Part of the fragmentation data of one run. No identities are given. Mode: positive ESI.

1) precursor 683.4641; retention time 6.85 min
157.095 1
214.945 1
215.145 1
228.961 1
421.123 1
519.259 1
654.434 1
659.099 1
663.431 1
663.772 1
664.105 1
672.441 1
680.430 1
683.464 100

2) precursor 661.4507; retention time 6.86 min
157.095 1
632.430 1
640.429 1
661.451 100

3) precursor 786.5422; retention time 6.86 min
117.059 1
175.109 1
661.454 1
661.946 1
756.513 1
757.017 1
757.521 6
758.024 3
758.522 1
760.838 1
761.178 1
761.507 1
783.144 1
786.542 100

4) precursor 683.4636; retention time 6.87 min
157.096 1
230.097 1
519.258 1
551.328 1
661.957 1
663.438 2
663.772 3
664.108 1
672.442 1
672.943 1
680.422 1
681.319 1
681.419 1
683.464 100

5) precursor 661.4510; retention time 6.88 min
157.095 1
640.426 1
661.451 100

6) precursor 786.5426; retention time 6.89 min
117.060 1
175.108 1
661.451 1
661.949 1
756.515 1
757.015 1
757.518 1
758.021 1
761.180 1
786.542 100

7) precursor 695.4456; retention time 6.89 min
661.451 100
661.952 77
662.455 35
662.955 12
663.460 3
691.978 4
692.785 2
693.122 3
693.458 2

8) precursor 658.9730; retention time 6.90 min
99.047 19
115.042 19
157.095 92
215.144 25
371.231 19
429.277 37
634.080 18
634.753 26
640.426 100
640.930 67
641.429 34
655.449 52
655.955 78
656.455 35

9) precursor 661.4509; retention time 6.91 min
157.096 1
640.428 1
661.451 100

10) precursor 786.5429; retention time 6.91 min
117.059 1
175.108 1
661.452 1
756.515 1
757.012 1
757.518 1
761.171 1
786.542 100

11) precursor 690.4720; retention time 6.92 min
157.097 1
661.451 38
661.951 21
662.453 6
662.956 1
687.445 2
688.121 2
688.456 3
688.792 2
690.473 100

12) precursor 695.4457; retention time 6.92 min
661.450 100
661.953 72
662.453 36
662.955 11
663.456 3
691.477 5
691.977 17
692.477 6

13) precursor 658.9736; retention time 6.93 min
99.045 29
157.095 96
215.143 27
429.279 19
520.262 20
634.077 21
634.418 18
634.747 19
640.426 100
640.931 67
641.432 18
655.449 40
655.952 41
656.450 23

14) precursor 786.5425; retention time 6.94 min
117.059 1
749.503 1
756.516 1
757.017 1
786.542 100

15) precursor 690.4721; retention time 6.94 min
157.094 1
661.449 16
661.952 10
662.454 3
662.956 1
687.444 1
688.121 2
688.455 3
688.790 1
690.472 100

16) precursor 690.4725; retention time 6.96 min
157.096 1
661.451 5
661.954 3
662.460 1
687.444 1
688.119 1
688.454 2
688.790 1
690.472 100

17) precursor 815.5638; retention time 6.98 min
690.975 1
785.535 3
786.035 2
786.540 16
787.042 14
787.545 5
788.049 1
794.868 1
795.197 1
795.537 1
796.799 2
797.052 2
811.815 1
815.564 100

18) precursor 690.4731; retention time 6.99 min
157.095 1
661.448 1
661.952 1
687.446 1
688.120 1
688.454 1
690.472 100

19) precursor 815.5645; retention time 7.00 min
690.474 1
690.972 1
785.534 2
786.035 2
786.543 8
787.045 6
787.547 2
795.198 1
795.522 1
796.805 2
797.050 1
797.300 1
811.817 1
815.564 100

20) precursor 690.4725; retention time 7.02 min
157.096 1
669.450 1
687.442 1
690.472 100

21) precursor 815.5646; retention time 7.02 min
690.473 1
690.974 1
785.533 1
786.033 1
786.542 3
787.043 2
796.552 1
796.803 1
797.052 1
797.300 1
811.560 1
811.821 1
812.066 1
815.564 100

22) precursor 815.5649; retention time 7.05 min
117.059 1
690.474 1
690.972 1
785.533 1
786.545 1
787.044 1
796.799 1
797.055 1
797.304 1
797.555 1
811.566 1
811.818 1
812.061 1
815.565 100

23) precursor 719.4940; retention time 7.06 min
157.096 1
689.466 1
690.472 39
690.975 23
691.475 8
691.979 1
716.811 7
717.145 7
717.480 5
717.812 3
719.494 100

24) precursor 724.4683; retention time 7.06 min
685.437 21
686.441 7
690.472 100
690.974 78
691.475 39
691.975 14
692.482 3
720.501 6
720.997 23
721.497 9
721.994 2
722.144 3
722.486 3
722.813 3

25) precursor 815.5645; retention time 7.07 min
117.059 1
175.108 1
778.525 1
785.536 1
786.035 1
786.541 1
796.551 1
796.805 1
797.051 1
797.301 1
811.569 1
811.817 1
812.068 1
815.564 100

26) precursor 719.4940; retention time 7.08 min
157.096 1
690.472 20
690.974 12
691.475 4
691.980 1
697.462 1
716.813 6
717.146 6
717.478 4
717.813 2
719.493 100

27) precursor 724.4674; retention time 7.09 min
685.438 28
686.438 15
690.472 100
690.973 76
691.476 34
691.976 14
719.993 4
720.496 15
720.998 47
721.500 18
722.002 5
722.145 5
722.481 5
722.816 5

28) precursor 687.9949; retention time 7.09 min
99.046 2
157.095 7
663.436 2
668.113 3
668.441 2
669.445 4
669.949 3
670.450 3
684.471 3
684.976 3
685.100 2
685.437 100
685.767 2
686.440 54

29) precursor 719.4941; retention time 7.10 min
157.095 1
690.472 8
690.973 5
691.478 2
716.811 4
717.145 5
717.481 3
717.814 2
719.494 100

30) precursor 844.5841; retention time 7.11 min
785.523 2
807.553 1
814.553 3
815.053 3
815.563 32
816.064 23
816.568 12
817.070 2
825.821 1
840.580 3
840.836 7
841.083 4
841.333 2
844.584 100

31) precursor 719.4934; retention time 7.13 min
157.095 1
690.469 2
690.970 1
716.811 3
717.145 3
717.478 3
717.813 1
719.493 100

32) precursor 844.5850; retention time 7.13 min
719.498 2
719.990 1
799.538 1
814.553 2
815.056 2
815.564 15
816.064 13
816.567 5
840.581 2
840.833 6
841.086 4
841.336 2
841.580 1
844.584 100

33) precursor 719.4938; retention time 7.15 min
157.095 1
716.811 2
717.146 1
717.479 1
717.813 1
719.493 100

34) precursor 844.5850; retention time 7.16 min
719.495 1
719.996 1
784.863 1
814.554 2
815.056 1
815.564 7
816.062 4
816.568 2
840.330 1
840.585 2
840.836 5
841.084 2
841.335 1
844.584 100

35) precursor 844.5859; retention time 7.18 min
117.060 1
719.492 1
719.996 1
785.197 1
814.553 1
815.056 1
815.564 2
816.066 2
825.819 1
840.586 2
840.837 4
841.087 3
841.337 2
844.585 100

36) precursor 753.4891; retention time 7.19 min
685.440 2
719.494 100
719.996 76
720.499 39
720.998 16
721.501 4
749.519 5
750.019 18
750.522 8
750.836 13
751.170 15
751.504 14
751.839 6

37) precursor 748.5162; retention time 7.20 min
157.096 2
702.134 1
702.484 1
713.498 1
719.494 37
719.997 28
720.497 8
721.003 2
746.152 1
746.497 1
746.829 1
748.515 100

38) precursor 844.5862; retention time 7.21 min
117.059 1
175.108 1
719.501 1
719.994 1
784.860 1
785.192 1
785.532 1
815.561 1
819.552 1
840.584 2
840.836 4
841.083 3
841.340 1
844.586 100

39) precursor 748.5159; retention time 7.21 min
157.096 1
685.444 1
719.494 26
719.996 16
720.497 6
720.998 2
727.494 1
746.162 1
746.499 1
748.515 100

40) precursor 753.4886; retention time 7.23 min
685.436 5
719.493 100
719.996 81
720.497 40
720.997 14
721.500 5
749.520 17
750.021 45
750.520 16
750.834 13
751.022 4
751.168 19
751.507 14
751.836 8

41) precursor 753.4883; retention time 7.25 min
685.435 8
719.493 77
719.997 69
720.497 31
720.998 11
749.014 9
749.520 51
750.020 100
750.521 40
750.834 22
751.024 10
751.171 24
751.502 24
751.838 10

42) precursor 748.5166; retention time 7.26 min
157.095 1
719.495 3
720.000 2
720.504 1
727.156 1
746.164 1
746.499 1
748.516 100

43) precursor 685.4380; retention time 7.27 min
64.937 1
104.959 1
172.953 1
214.949 1
519.260 2
662.774 1
668.446 1
682.114 1
682.450 2
682.789 4
683.125 4
683.460 4
683.791 2
685.437 100

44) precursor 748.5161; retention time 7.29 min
157.095 1
748.516 100

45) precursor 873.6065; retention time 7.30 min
748.514 2
819.219 3
819.552 2
840.333 2
840.584 2
843.578 2
844.586 15
845.088 11
845.586 4
854.592 2
854.844 2
855.099 2
855.346 2
873.607 100

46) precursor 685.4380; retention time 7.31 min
104.959 1
214.947 1
228.964 1
254.969 1
519.260 1
520.262 1
682.125 1
682.447 2
682.708 1
682.788 7
683.122 7
683.455 5
683.792 2
685.437 100

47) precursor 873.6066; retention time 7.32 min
749.019 1
818.879 2
819.220 2
840.338 1
840.585 1
844.586 8
845.088 5
845.590 2
852.909 2
853.241 3
854.850 2
855.097 2
855.345 2
873.607 100

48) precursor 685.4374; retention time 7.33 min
104.958 1
172.956 1
228.968 1
243.115 1
519.256 2
681.952 1
682.117 2
682.205 1
682.456 2
682.791 6
683.125 4
683.460 3
683.792 2
685.438 100

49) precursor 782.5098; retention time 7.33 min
748.515 100
749.016 84
749.519 48
750.020 17
750.516 4
755.847 2
756.181 3
756.517 2
778.537 13
779.043 17
779.544 6
780.521 2

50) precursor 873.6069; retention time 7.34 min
748.515 1
819.218 2
819.550 2
840.587 2
844.583 3
845.091 2
852.910 1
853.243 2
854.842 2
855.096 2
855.347 2
869.861 1
870.100 1
873.608 100

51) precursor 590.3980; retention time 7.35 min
519.256 6
520.258 2
587.547 100
588.551 49
590.397 51

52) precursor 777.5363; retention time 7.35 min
157.096 2
721.817 2
748.515 36
749.018 24
749.518 8
750.015 1
755.509 3
755.848 4
756.174 3
756.511 2
775.187 2
775.519 3
775.850 2
777.537 100

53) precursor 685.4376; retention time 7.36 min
104.957 1
186.972 1
254.968 1
519.258 2
662.771 2
663.099 2
668.116 1
668.442 1
682.118 1
682.449 2
682.789 6
683.124 7
683.454 6
685.438 100

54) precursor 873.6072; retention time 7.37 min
818.885 1
819.219 1
840.334 1
840.588 1
844.585 1
852.910 1
853.240 2
853.577 1
854.591 1
854.846 2
855.091 2
855.343 1
869.855 1
873.607 100

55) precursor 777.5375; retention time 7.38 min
157.095 2
748.516 21
749.016 11
749.518 5
750.021 1
755.506 2
755.843 3
756.176 2
756.507 2
774.854 2
775.188 2
775.518 3
775.851 2
777.537 100

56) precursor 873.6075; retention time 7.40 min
819.218 1
840.332 1
840.585 1
840.836 1
852.907 1
853.243 2
853.574 1
854.588 1
854.841 3
855.094 1
855.348 1
855.593 1
869.852 1
873.607 100

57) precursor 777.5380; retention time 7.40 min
157.095 1
721.822 1
748.516 6
749.017 4
749.518 2
755.513 2
755.841 3
756.181 1
756.509 1
774.859 2
775.190 3
775.518 2
775.853 2
777.537 100

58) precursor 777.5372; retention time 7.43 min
99.046 1
157.096 1
748.516 2
749.021 2
755.507 2
755.839 2
756.180 1
756.513 1
774.856 3
775.190 3
775.524 3
775.852 2
777.537 100

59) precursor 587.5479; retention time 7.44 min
104.958 1
176.044 1
186.972 1
519.259 6
520.264 2
587.548 100

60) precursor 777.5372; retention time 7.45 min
157.094 1
755.504 1
755.844 1
756.176 1
756.512 1
774.856 2
775.191 3
775.520 3
775.856 1
777.536 100

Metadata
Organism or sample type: Paenibacillus
Mass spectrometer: impact HD
Preparation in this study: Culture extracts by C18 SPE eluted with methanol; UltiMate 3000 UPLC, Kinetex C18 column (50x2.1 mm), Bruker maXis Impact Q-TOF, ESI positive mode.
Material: bacterial culture extract
Time: 48 h
Medium: BHI
Title: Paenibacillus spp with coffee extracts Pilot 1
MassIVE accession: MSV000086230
